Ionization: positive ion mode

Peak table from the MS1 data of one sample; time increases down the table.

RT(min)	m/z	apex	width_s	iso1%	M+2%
12.82	394.345	1.1e1	4	-	-
12.83	115.966	3.2e1	6	-	-
12.83	130.966	2.1e1	13	-	-
12.85	137.962	1.8e1	14	-	-
12.85	429.315	5.4e1	7	31	-
12.85	184.981	4.8e1	9	-	-
12.86	112.517	2.6e1	3	-	-
12.86	142.983	1.5e1	5	-	-
12.90	363.306	1.8e1	4	-	-
12.90	385.291	5.6e1	16	22	-
12.91	337.272	3.9e1	9	-	-
12.91	113.012	1.7e1	4	-	-
12.91	157.085	1.6e1	6	-	-
12.92	243.886	2.8e1	6	-	-
12.92	117.957	1.6e1	3	-	-
12.92	101.066	1.4e1	11	-	-
12.93	145.952	2.1e1	7	-	-
12.94	113.962	4.4e1	15	-	-
12.94	115.964	3.4e1	4	-	-
12.94	140.994	3.0e1	6	-	-
12.95	154.970	3.7e1	13	-	-
12.95	108.962	1.3e1	6	-	-
12.96	241.882	3.8e1	12	-	-
12.97	100.008	1.8e1	4	-	-
12.99	113.966	4.0e1	6	-	-
13.02	223.986	2.9e1	9	-	-
13.02	167.978	1.4e1	2	-	-
13.03	182.965	5.7e1	20	-	-
13.03	137.966	1.4e1	6	-	-
13.04	873.530	2.0e1	5	-	-
13.05	243.882	4.0e1	6	-	-
13.05	113.013	2.9e1	16	-	-
13.05	145.955	2.0e1	5	-	-
13.06	128.951	1.7e1	13	-	-
13.07	184.986	6.0e1	17	-	-
13.07	140.951	3.3e1	8	-	-
13.08	141.981	4.3e1	4	-	-
13.09	140.994	3.9e1	6	-	-
13.09	575.423	1.2e1	5	-	-
13.10	143.958	5.8e1	32	-	-
